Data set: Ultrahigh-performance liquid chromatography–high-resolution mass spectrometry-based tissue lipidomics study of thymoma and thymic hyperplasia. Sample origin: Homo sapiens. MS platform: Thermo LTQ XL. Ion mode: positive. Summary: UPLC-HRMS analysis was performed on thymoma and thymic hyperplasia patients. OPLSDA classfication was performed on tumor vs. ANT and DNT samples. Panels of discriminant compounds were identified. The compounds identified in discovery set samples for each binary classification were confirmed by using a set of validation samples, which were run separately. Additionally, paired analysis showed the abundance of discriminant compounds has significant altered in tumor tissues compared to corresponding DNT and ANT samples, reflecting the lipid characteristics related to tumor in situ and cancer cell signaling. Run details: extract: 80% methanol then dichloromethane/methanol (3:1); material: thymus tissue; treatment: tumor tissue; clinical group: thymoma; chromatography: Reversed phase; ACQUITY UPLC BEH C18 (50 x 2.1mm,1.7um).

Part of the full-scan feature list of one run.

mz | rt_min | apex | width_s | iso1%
842.588 | 10.51 | 6.2e3 | 26 | -
746.634 | 10.53 | 2.9e4 | 17 | 49
829.675 | 10.53 | 1.2e4 | 20 | -
746.651 | 10.53 | 1.2e4 | 22 | 48
746.555 | 10.53 | 1.1e4 | 13 | -
746.500 | 10.53 | 5.9e3 | 16 | -
768.585 | 10.55 | 1.2e4 | 18 | -
720.645 | 10.55 | 5.6e3 | 16 | -
746.671 | 10.56 | 1.3e4 | 12 | 45
746.543 | 10.56 | 1.0e4 | 14 | 45
746.659 | 10.56 | 8.9e3 | 13 | -
746.532 | 10.56 | 8.8e3 | 10 | -
122.096 | 10.56 | 8.2e3 | 18 | -
720.654 | 10.56 | 7.1e3 | 15 | -
720.530 | 10.56 | 5.7e3 | 8 | 54
824.638 | 10.60 | 1.2e4 | 19 | -
754.572 | 10.63 | 3.3e4 | 15 | 45
720.561 | 10.63 | 8.0e3 | 9 | -
198.709 | 10.65 | 6.2e3 | 7 | -
804.571 | 10.67 | 8.9e3 | 43 | 54
780.588 | 10.67 | 6.9e3 | 14 | 46
690.591 | 10.67 | 5.8e3 | 20 | -
661.557 | 10.68 | 2.3e4 | 18 | -
196.807 | 10.68 | 9.4e3 | 7 | -
796.669 | 10.68 | 5.6e3 | 13 | -
784.583 | 10.70 | 3.4e4 | 18 | 44
774.623 | 10.70 | 2.0e4 | 24 | 18
796.657 | 10.72 | 8.8e3 | 15 | -
660.555 | 10.73 | 7.7e4 | 17 | -
796.574 | 10.73 | 1.0e4 | 22 | -
811.665 | 10.75 | 7.1e3 | 21 | 46
524.538 | 10.79 | 8.4e4 | 13 | 26
714.601 | 10.79 | 1.2e4 | 25 | -
612.554 | 10.79 | 9.3e3 | 27 | 43
796.591 | 10.82 | 1.1e4 | 27 | -
569.596 | 10.84 | 1.4e4 | 16 | 36
196.813 | 10.89 | 7.7e3 | 9 | -
732.588 | 10.91 | 5.8e3 | 20 | 58
848.649 | 10.93 | 3.5e4 | 18 | 48
774.538 | 10.93 | 6.7e3 | 17 | 45
826.628 | 10.93 | 6.3e3 | 21 | -
196.811 | 10.95 | 7.1e3 | 11 | -
778.572 | 10.98 | 5.2e4 | 14 | 39
841.638 | 10.98 | 1.4e4 | 20 | -
838.606 | 11.00 | 7.4e3 | 18 | 50
728.556 | 11.03 | 2.0e4 | 23 | -
145.169 | 11.05 | 6.8e4 | 57 | -
550.554 | 11.05 | 3.4e4 | 14 | 29
595.611 | 11.05 | 9.9e3 | 14 | 37
838.595 | 11.07 | 6.0e3 | 13 | 62
622.610 | 11.07 | 5.4e3 | 24 | 55
847.686 | 11.07 | 5.3e3 | 17 | -
302.305 | 11.09 | 1.1e4 | 69 | -
732.551 | 11.09 | 8.3e3 | 21 | 54
429.404 | 11.10 | 7.9e4 | 87 | -
729.559 | 11.12 | 9.1e3 | 23 | -
136.061 | 11.16 | 7.7e3 | 43 | -
102.128 | 11.16 | 5.5e3 | 14 | -
544.455 | 11.18 | 8.5e3 | 67 | -
436.341 | 11.27 | 7.0e4 | 64 | -
151.096 | 11.29 | 8.1e3 | 21 | -
324.216 | 11.31 | 2.6e4 | 48 | -
117.138 | 11.32 | 3.6e4 | 73 | -
103.122 | 11.32 | 2.1e4 | 55 | -
240.180 | 11.32 | 5.6e3 | 47 | -
104.106 | 11.34 | 1.9e4 | 57 | -
139.122 | 11.34 | 1.0e4 | 49 | -
111.091 | 11.36 | 3.3e4 | 70 | -
212.149 | 11.36 | 9.4e3 | 41 | -
874.664 | 11.36 | 7.1e3 | 19 | 53
221.059 | 11.38 | 1.1e4 | 38 | -
735.606 | 11.38 | 1.1e4 | 15 | 22
760.618 | 11.38 | 8.5e3 | 24 | -
530.345 | 11.40 | 1.6e4 | 65 | -
688.605 | 11.40 | 7.8e3 | 21 | -
384.934 | 11.40 | 6.8e3 | 42 | -
174.160 | 11.42 | 8.4e4 | 78 | -
125.107 | 11.42 | 2.3e4 | 56 | -
100.111 | 11.42 | 2.0e4 | 62 | -
437.343 | 11.42 | 1.2e4 | 61 | -
141.113 | 11.42 | 1.2e4 | 55 | -
516.423 | 11.42 | 9.4e3 | 69 | -
143.154 | 11.42 | 7.7e3 | 46 | -
734.603 | 11.44 | 2.5e4 | 22 | -
130.158 | 11.45 | 2.2e4 | 62 | -
265.007 | 11.45 | 7.2e3 | 39 | -
113.070 | 11.45 | 5.7e3 | 42 | -
132.101 | 11.47 | 8.6e4 | 32 | -
172.133 | 11.47 | 7.8e3 | 39 | -
150.112 | 11.51 | 7.4e3 | 53 | -
754.573 | 11.53 | 1.7e4 | 20 | 47
780.587 | 11.56 | 9.3e3 | 16 | -
762.557 | 11.58 | 1.1e4 | 16 | 44
784.581 | 11.62 | 8.8e3 | 18 | -
566.549 | 11.67 | 8.6e4 | 13 | 29
611.606 | 11.67 | 2.4e4 | 12 | 37
763.572 | 11.67 | 8.4e3 | 16 | -
878.565 | 11.67 | 6.3e3 | 16 | 48
762.634 | 11.68 | 2.8e4 | 14 | 41
811.645 | 11.68 | 8.9e3 | 5 | -
759.672 | 11.68 | 7.4e3 | 14 | 47
759.615 | 11.68 | 7.2e3 | 21 | -
762.536 | 11.70 | 6.3e3 | 19 | -
688.585 | 11.70 | 6.0e3 | 16 | 53
759.663 | 11.72 | 6.4e3 | 21 | 54
788.493 | 11.73 | 6.6e3 | 17 | -
660.553 | 11.73 | 6.1e3 | 19 | -
762.525 | 11.73 | 6.0e3 | 14 | 55
829.597 | 11.73 | 5.8e3 | 23 | 42
788.579 | 11.75 | 4.5e4 | 26 | 53
788.536 | 11.75 | 1.5e4 | 8 | 75
762.671 | 11.75 | 8.7e3 | 17 | 43
811.577 | 11.75 | 5.9e3 | 18 | -
864.643 | 11.77 | 2.6e4 | 21 | 56
789.570 | 11.77 | 1.0e4 | 8 | -
789.708 | 11.77 | 6.1e3 | 8 | -
876.586 | 11.77 | 5.7e3 | 23 | -
788.544 | 11.78 | 2.3e4 | 13 | 50
788.528 | 11.78 | 1.5e4 | 21 | 52
812.641 | 11.78 | 7.5e3 | 7 | -
788.806 | 11.78 | 7.1e3 | 21 | -
198.708 | 11.78 | 5.4e3 | 18 | -
788.413 | 11.78 | 5.3e3 | 21 | 76
762.662 | 11.78 | 5.3e3 | 8 | -
788.691 | 11.80 | 2.1e4 | 23 | 51
196.808 | 11.80 | 1.2e4 | 13 | -
283.741 | 11.80 | 1.0e4 | 33 | -
198.702 | 11.80 | 6.7e3 | 23 | -
972.568 | 11.80 | 5.8e3 | 21 | -
789.644 | 11.82 | 2.4e4 | 20 | 45
789.755 | 11.82 | 6.0e3 | 9 | -
429.198 | 11.82 | 5.5e3 | 9 | -
788.681 | 11.83 | 2.4e4 | 19 | 51
788.559 | 11.83 | 2.3e4 | 19 | -
811.740 | 11.83 | 9.0e3 | 22 | 60
788.458 | 11.83 | 8.0e3 | 18 | 80
789.714 | 11.83 | 7.4e3 | 19 | -
904.581 | 11.85 | 1.5e4 | 22 | 57
788.848 | 11.85 | 5.3e3 | 13 | -
810.595 | 11.86 | 2.9e4 | 25 | 44
822.632 | 11.86 | 1.9e4 | 19 | 40
881.628 | 11.86 | 1.8e4 | 23 | -
197.156 | 11.86 | 1.3e4 | 23 | 16
273.493 | 11.86 | 9.2e3 | 21 | -
198.705 | 11.86 | 7.1e3 | 14 | -
838.628 | 11.88 | 4.0e4 | 19 | 53
833.646 | 11.88 | 1.7e4 | 17 | -
824.647 | 11.88 | 8.1e3 | 10 | -
197.407 | 11.88 | 6.1e3 | 24 | -
429.188 | 11.88 | 5.5e3 | 5 | -
788.332 | 11.88 | 5.4e3 | 6 | 91
202.919 | 11.90 | 6.0e3 | 21 | -
788.755 | 11.91 | 1.1e4 | 10 | 43
882.631 | 11.91 | 9.4e3 | 19 | 34
812.614 | 11.91 | 6.4e3 | 11 | 67
812.721 | 11.91 | 5.9e3 | 11 | -
788.359 | 11.91 | 5.6e3 | 15 | 96
788.591 | 11.93 | 7.6e4 | 14 | 53
788.642 | 11.93 | 7.3e4 | 24 | 52
788.653 | 11.93 | 7.1e4 | 21 | 22
788.673 | 11.93 | 2.8e4 | 17 | 47
788.568 | 11.93 | 2.5e4 | 25 | 49
788.551 | 11.93 | 2.4e4 | 23 | 51
785.677 | 11.93 | 5.6e3 | 10 | -
788.703 | 11.95 | 1.9e4 | 19 | -
788.585 | 11.96 | 4.3e4 | 30 | -
811.710 | 11.96 | 1.4e4 | 26 | -
770.568 | 11.96 | 1.1e4 | 20 | -
812.701 | 11.96 | 9.2e3 | 27 | 56
834.649 | 11.96 | 8.0e3 | 15 | -
734.604 | 11.98 | 1.9e4 | 20 | 39
788.713 | 11.98 | 1.5e4 | 24 | -
788.537 | 11.98 | 1.1e4 | 9 | -
811.766 | 11.98 | 5.8e3 | 17 | -
811.558 | 11.98 | 5.6e3 | 12 | -
970.714 | 11.99 | 7.2e3 | 12 | 50
798.633 | 12.03 | 3.4e4 | 21 | 42
636.554 | 12.03 | 3.3e4 | 16 | 37
198.699 | 12.03 | 6.1e3 | 26 | -
665.588 | 12.05 | 1.5e4 | 14 | 19
598.574 | 12.05 | 9.7e3 | 50 | -
196.813 | 12.05 | 9.3e3 | 4 | -
890.659 | 12.05 | 7.4e3 | 20 | 63
664.585 | 12.10 | 3.1e4 | 17 | -
690.600 | 12.13 | 1.8e4 | 19 | 37
662.569 | 12.15 | 1.4e4 | 18 | 39
174.160 | 12.18 | 7.4e4 | 42 | -
778.572 | 12.18 | 9.5e3 | 18 | 58
824.649 | 12.26 | 2.7e4 | 21 | -
840.644 | 12.33 | 2.3e4 | 30 | 53
837.680 | 12.33 | 1.1e4 | 29 | 50
825.651 | 12.33 | 1.1e4 | 24 | 40
145.169 | 12.35 | 8.2e4 | 35 | -
116.143 | 12.35 | 4.0e4 | 33 | -
196.810 | 12.37 | 6.4e3 | 12 | -
754.571 | 12.37 | 5.6e3 | 21 | 58
171.149 | 12.38 | 4.5e4 | 154 | -
265.007 | 12.46 | 8.3e3 | 119 | -
115.122 | 12.48 | 4.0e4 | 74 | -
100.111 | 12.50 | 2.3e4 | 131 | -
130.158 | 12.52 | 2.6e4 | 132 | -
168.122 | 12.52 | 1.1e4 | 141 | -
196.813 | 12.52 | 6.0e3 | 12 | -
111.091 | 12.53 | 3.6e4 | 105 | 4
720.551 | 12.53 | 5.5e3 | 20 | 54
145.169 | 12.57 | 8.2e4 | 17 | -
240.180 | 12.57 | 6.9e3 | 97 | -
777.616 | 12.59 | 7.9e3 | 32 | 25
822.597 | 12.61 | 1.2e4 | 19 | 51
776.613 | 12.65 | 1.7e4 | 30 | -
103.111 | 12.66 | 2.6e4 | 218 | -
772.582 | 12.66 | 1.6e4 | 21 | 44
610.622 | 12.68 | 6.6e3 | 18 | -
796.582 | 12.72 | 1.3e4 | 17 | 56
592.575 | 12.72 | 7.3e3 | 23 | -
637.633 | 12.76 | 1.1e4 | 23 | 41
768.547 | 12.76 | 7.3e3 | 19 | -
746.594 | 12.76 | 6.0e3 | 16 | 29
274.274 | 12.79 | 3.1e4 | 132 | -
714.600 | 12.79 | 1.6e4 | 16 | 39
460.267 | 12.79 | 1.1e4 | 126 | 27
756.632 | 12.79 | 9.1e3 | 16 | 38
686.568 | 12.79 | 8.6e3 | 17 | 47
186.043 | 12.81 | 1.1e4 | 111 | -
126.054 | 12.81 | 1.0e4 | 92 | -
145.169 | 12.83 | 8.0e4 | 9 | -
581.595 | 12.87 | 6.1e3 | 19 | -
104.106 | 12.89 | 2.3e4 | 124 | -
787.665 | 12.89 | 5.8e3 | 25 | 43
662.569 | 12.91 | 1.3e4 | 18 | -
196.812 | 12.91 | 6.0e3 | 40 | -
690.601 | 12.92 | 1.9e4 | 20 | 49
825.653 | 12.92 | 1.6e4 | 24 | 25
195.122 | 12.94 | 1.7e4 | 132 | -
504.511 | 12.94 | 5.8e3 | 17 | 31
113.107 | 12.96 | 5.1e4 | 100 | -
123.055 | 12.96 | 4.6e4 | 175 | -
663.572 | 12.96 | 5.7e3 | 16 | -
824.650 | 12.98 | 3.7e4 | 20 | -
103.111 | 12.98 | 2.7e4 | 42 | 4
808.663 | 12.98 | 1.4e4 | 19 | 61
688.584 | 12.98 | 6.7e3 | 19 | -
151.096 | 13.02 | 9.5e3 | 65 | -
900.680 | 13.02 | 5.3e3 | 21 | -
145.169 | 13.04 | 8.0e4 | 6 | -
109.075 | 13.07 | 6.3e3 | 125 | -
141.113 | 13.09 | 1.4e4 | 119 | -
761.650 | 13.09 | 1.1e4 | 24 | 47
716.616 | 13.09 | 7.5e3 | 21 | 58
294.981 | 13.09 | 6.0e3 | 108 | -
324.216 | 13.13 | 4.0e4 | 123 | -
143.154 | 13.13 | 1.1e4 | 106 | -
114.091 | 13.13 | 7.1e3 | 110 | -
845.605 | 13.15 | 5.9e3 | 35 | -
196.154 | 13.15 | 5.8e3 | 106 | -
116.143 | 13.21 | 4.5e4 | 37 | -
844.602 | 13.21 | 1.4e4 | 34 | -
184.073 | 13.21 | 1.4e4 | 118 | -
150.112 | 13.22 | 8.8e3 | 55 | -
125.107 | 13.24 | 2.5e4 | 132 | -
117.138 | 13.26 | 4.2e4 | 132 | -
122.096 | 13.26 | 7.9e3 | 86 | -
780.587 | 13.28 | 2.9e4 | 20 | 43
813.682 | 13.30 | 5.7e4 | 19 | 40
103.122 | 13.30 | 2.5e4 | 128 | -
831.691 | 13.30 | 2.4e4 | 20 | 44
325.219 | 13.30 | 6.3e3 | 65 | -
100.075 | 13.30 | 5.9e3 | 45 | -
116.106 | 13.32 | 1.2e4 | 120 | -
302.305 | 13.32 | 1.2e4 | 132 | -
114.065 | 13.32 | 8.5e3 | 118 | -
196.811 | 13.32 | 6.0e3 | 9 | -
145.169 | 13.39 | 8.1e4 | 17 | -
818.587 | 13.39 | 1.9e4 | 51 | -
802.628 | 13.39 | 1.5e4 | 32 | 44
786.249 | 13.41 | 1.1e4 | 17 | 63
139.122 | 13.47 | 1.5e4 | 104 | -
819.590 | 13.47 | 8.8e3 | 50 | -
110.059 | 13.56 | 1.5e4 | 110 | -
167.012 | 13.62 | 9.9e3 | 103 | -
866.660 | 13.66 | 1.4e4 | 23 | -
825.680 | 13.66 | 8.7e3 | 30 | 47
867.663 | 13.71 | 7.6e3 | 20 | -
614.570 | 13.75 | 6.3e4 | 13 | 28
196.815 | 13.75 | 6.5e3 | 30 | -
850.666 | 13.77 | 3.8e4 | 19 | 45
586.538 | 13.79 | 2.1e4 | 14 | -
775.638 | 13.86 | 3.2e4 | 16 | -
716.616 | 13.86 | 1.4e4 | 13 | -
829.675 | 13.86 | 7.5e3 | 18 | -
587.541 | 13.86 | 7.1e3 | 14 | -
782.603 | 13.88 | 1.9e4 | 13 | 57
240.180 | 13.88 | 5.9e3 | 13 | -
530.345 | 13.90 | 2.0e4 | 129 | -
824.650 | 13.92 | 5.3e4 | 13 | 39
330.336 | 13.92 | 2.8e4 | 135 | -
667.524 | 13.92 | 8.0e3 | 14 | -
776.639 | 13.92 | 6.9e3 | 21 | 25
717.618 | 13.92 | 6.0e3 | 13 | -
688.585 | 13.94 | 1.7e4 | 13 | 37
384.934 | 13.94 | 8.1e3 | 119 | -
359.370 | 13.95 | 6.7e3 | 31 | -
617.509 | 13.95 | 6.0e3 | 14 | 49
374.361 | 13.95 | 5.4e3 | 62 | -
800.650 | 13.99 | 2.0e4 | 23 | 45
806.602 | 13.99 | 6.3e3 | 13 | 43
624.627 | 14.01 | 6.6e4 | 11 | 36
643.524 | 14.01 | 6.1e3 | 17 | -
358.367 | 14.03 | 3.4e4 | 118 | -
145.169 | 14.04 | 6.4e4 | 25 | -
552.569 | 14.04 | 3.8e4 | 9 | 30
1151.811 | 14.04 | 5.5e3 | 10 | 69
437.344 | 14.06 | 2.2e4 | 32 | -
1134.783 | 14.06 | 1.5e4 | 10 | 68
780.587 | 14.06 | 7.7e3 | 13 | 52
531.348 | 14.06 | 5.7e3 | 131 | -
221.060 | 14.08 | 1.6e4 | 20 | -
656.580 | 14.08 | 9.2e3 | 24 | 42
597.626 | 14.08 | 7.7e3 | 11 | 37
827.667 | 14.08 | 7.0e3 | 16 | -
730.572 | 14.10 | 2.8e4 | 10 | 38
464.371 | 14.10 | 5.6e3 | 34 | -
828.689 | 14.12 | 9.2e3 | 10 | 59
196.815 | 14.13 | 7.4e3 | 19 | -
623.643 | 14.15 | 2.3e4 | 7 | 35
824.612 | 14.15 | 5.9e3 | 6 | 36
708.509 | 14.17 | 4.5e4 | 20 | 40
1108.767 | 14.17 | 8.0e3 | 8 | 94
488.392 | 14.17 | 7.2e3 | 37 | -
516.424 | 14.19 | 2.6e4 | 24 | 24
664.585 | 14.19 | 1.5e4 | 9 | 49
692.617 | 14.19 | 1.3e4 | 8 | 37
572.486 | 14.19 | 9.9e3 | 24 | 32
675.674 | 14.20 | 9.9e3 | 6 | 59
630.616 | 14.22 | 2.8e4 | 7 | 39
716.637 | 14.22 | 1.5e4 | 5 | 41
762.635 | 14.24 | 8.1e3 | 10 | 42
198.696 | 14.24 | 5.4e3 | 18 | -
813.756 | 14.26 | 3.9e4 | 10 | 57
813.610 | 14.26 | 3.8e4 | 7 | 44
813.770 | 14.26 | 2.4e4 | 12 | 57
814.609 | 14.26 | 1.8e4 | 8 | -
813.506 | 14.26 | 1.5e4 | 8 | 31
951.631 | 14.26 | 9.7e3 | 12 | 68
813.822 | 14.26 | 9.7e3 | 12 | 71
688.605 | 14.26 | 8.3e3 | 12 | 55
813.921 | 14.26 | 7.7e3 | 6 | 64
814.871 | 14.26 | 7.6e3 | 7 | -
814.023 | 14.26 | 7.3e3 | 10 | 65
813.997 | 14.26 | 7.0e3 | 7 | -
835.662 | 14.27 | 8.4e4 | 9 | 47
825.658 | 14.27 | 3.0e4 | 7 | 91
851.636 | 14.27 | 9.9e3 | 7 | 42
1017.623 | 14.27 | 8.8e3 | 9 | 49
814.852 | 14.27 | 8.3e3 | 11 | 50
813.392 | 14.27 | 7.3e3 | 7 | 110
813.436 | 14.27 | 7.1e3 | 8 | 75
813.343 | 14.27 | 7.0e3 | 7 | 152
813.205 | 14.27 | 5.9e3 | 7 | 224
814.843 | 14.27 | 5.7e3 | 9 | -
972.730 | 14.29 | 3.3e4 | 9 | 59
203.424 | 14.29 | 2.1e4 | 11 | 16
203.549 | 14.29 | 1.1e4 | 7 | -
814.796 | 14.29 | 1.0e4 | 10 | 41
203.674 | 14.29 | 9.7e3 | 10 | -
813.419 | 14.29 | 9.0e3 | 8 | 56
814.805 | 14.29 | 8.9e3 | 7 | 49
198.700 | 14.29 | 8.8e3 | 13 | -
814.562 | 14.29 | 7.8e3 | 11 | 89
825.171 | 14.29 | 6.1e3 | 5 | -
813.445 | 14.29 | 6.0e3 | 9 | 89
813.247 | 14.29 | 5.5e3 | 6 | -
852.680 | 14.30 | 1.5e4 | 16 | 48
794.792 | 14.30 | 6.4e3 | 17 | -
814.888 | 14.30 | 6.2e3 | 7 | 69
814.496 | 14.30 | 5.7e3 | 7 | 134
897.695 | 14.30 | 5.3e3 | 10 | -
892.675 | 14.32 | 3.2e4 | 8 | 40
813.577 | 14.32 | 1.6e4 | 10 | 58
196.810 | 14.32 | 1.4e4 | 20 | -
273.493 | 14.32 | 8.8e3 | 5 | -
817.664 | 14.32 | 7.4e3 | 15 | -
813.403 | 14.32 | 7.2e3 | 8 | 102
813.357 | 14.32 | 7.1e3 | 8 | 109
813.965 | 14.32 | 6.3e3 | 8 | -
816.388 | 14.32 | 6.2e3 | 9 | -
813.313 | 14.32 | 6.2e3 | 6 | -
813.375 | 14.32 | 6.0e3 | 10 | -
814.859 | 14.32 | 5.5e3 | 10 | 76
842.659 | 14.34 | 4.3e4 | 10 | 48
788.623 | 14.34 | 9.7e3 | 10 | -
787.586 | 14.34 | 8.6e3 | 9 | 53
813.840 | 14.34 | 7.1e3 | 7 | -
812.655 | 14.35 | 9.9e3 | 7 | 133
760.583 | 14.35 | 6.6e3 | 64 | -
788.773 | 14.35 | 5.4e3 | 5 | -
594.580 | 14.37 | 3.2e4 | 8 | 32
688.585 | 14.37 | 9.6e3 | 7 | 39
826.675 | 14.37 | 9.6e3 | 9 | 54
196.920 | 14.37 | 8.8e3 | 9 | -
